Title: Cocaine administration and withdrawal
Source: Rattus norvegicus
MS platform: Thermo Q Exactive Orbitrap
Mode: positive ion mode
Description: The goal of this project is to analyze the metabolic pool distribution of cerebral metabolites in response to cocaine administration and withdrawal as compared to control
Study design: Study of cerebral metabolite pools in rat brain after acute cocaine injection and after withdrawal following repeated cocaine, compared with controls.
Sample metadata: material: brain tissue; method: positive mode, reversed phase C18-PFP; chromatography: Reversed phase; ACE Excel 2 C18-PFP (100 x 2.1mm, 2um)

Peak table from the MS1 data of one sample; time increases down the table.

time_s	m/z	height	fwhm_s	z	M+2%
353	709.6	2.5e4	3	-	-
353	595.4	5.9e4	7	-	-
353	368.7	4.9e4	3	-	-
353	696.3	4.0e4	4	-	-
353	977.7	3.8e4	4	1	-
353	327.3	3.8e4	4	-	-
353	605.4	3.6e4	6	-	-
353	104.4	3.4e4	10	-	-
353	491.4	3.3e4	2	-	-
353	777.6	3.3e4	5	-	-
353	478.6	3.3e4	4	-	-
353	802.7	3.3e4	4	-	-
353	761.9	3.2e4	6	-	-
353	885.1	3.1e4	4	-	-
353	400.3	3.0e4	4	-	-
353	730.4	2.9e4	6	-	-
353	891.4	2.9e4	5	-	-
353	477.6	2.9e4	3	-	-
353	726.4	2.9e4	3	1	-
353	570.4	2.6e4	13	-	-
353	504.5	2.6e4	3	-	-
354	390.4	9.3e4	3	-	-
354	607.6	8.4e4	4	-	-
354	632.3	8.1e4	5	-	-
354	972.0	4.3e4	4	-	-
354	945.6	3.6e4	3	-	-
354	492.8	3.5e4	4	-	-
354	711.6	3.5e4	6	-	-
354	975.6	3.3e4	5	-	-
354	479.4	3.2e4	5	-	-
354	771.2	2.9e4	4	-	-
354	586.2	2.8e4	8	-	-
354	969.8	2.8e4	6	-	-
354	803.5	2.7e4	5	-	-
354	974.5	2.7e4	2	-	-
354	755.4	2.5e4	6	-	-
354	585.3	2.5e4	9	-	-
354	503.4	2.5e4	7	-	-
354	387.3	7.5e4	3	-	-
354	762.9	4.6e4	2	-	-
354	740.9	4.0e4	3	-	-
354	752.0	3.2e4	3	-	-
354	160.3	2.7e4	9	-	-
354	973.7	2.5e4	2	-	-
355	243.0	2.6e4	9	-	-
355	865.8	3.3e4	5	-	-
355	443.4	3.2e4	4	-	-
356	288.2	3.6e4	8	-	-
356	262.8	3.0e4	3	-	-
358	453.3	8.5e4	6	-	-
358	206.9	4.3e4	2	-	-
358	573.7	2.9e4	4	-	-
358	439.3	4.0e4	3	-	-
358	537.5	3.4e4	4	-	-
358	920.3	3.2e4	4	1	-
359	627.2	9.3e4	3	-	-
359	611.7	9.2e4	4	-	-
359	734.6	7.7e4	3	-	-
359	635.3	6.3e4	2	-	-
359	744.6	5.5e4	3	-	-
359	890.2	5.1e4	4	1	-
359	527.9	3.9e4	2	-	-
359	974.3	3.2e4	5	-	-
359	998.8	3.1e4	3	-	-
359	750.6	2.9e4	5	-	-
359	825.8	1.0e5	2	1	-
359	799.4	1.0e5	2	-	-
359	800.4	9.6e4	3	-	-
359	913.6	7.4e4	1	-	-
359	748.9	6.6e4	4	-	-
359	634.6	6.5e4	2	-	-
359	409.0	6.3e4	3	-	-
359	797.8	6.0e4	2	1	-
359	912.3	5.8e4	3	-	-
359	884.9	5.5e4	3	-	-
359	995.9	5.2e4	4	1	-
359	964.9	5.2e4	3	1	-
359	931.7	4.9e4	2	-	-
359	720.3	4.6e4	4	1	-
359	889.7	4.6e4	4	-	-
359	917.2	4.5e4	5	1	-
359	859.1	4.5e4	3	-	-
359	905.3	4.4e4	5	-	-
359	871.0	4.4e4	1	-	-
359	999.1	4.2e4	3	-	-
359	399.1	3.8e4	2	-	-
359	732.6	3.8e4	2	-	-
359	709.4	3.7e4	4	-	-
359	831.7	3.7e4	3	-	-
359	675.8	3.7e4	3	-	-
359	936.2	3.7e4	3	-	-
359	960.4	3.7e4	2	-	-
359	981.4	3.5e4	4	-	-
359	868.0	3.4e4	2	-	-
359	948.9	3.3e4	3	-	-
359	652.3	3.3e4	4	-	-
359	766.0	3.3e4	3	-	-
359	716.7	3.0e4	3	-	-
359	851.2	3.0e4	3	-	-
359	894.1	3.0e4	4	-	-
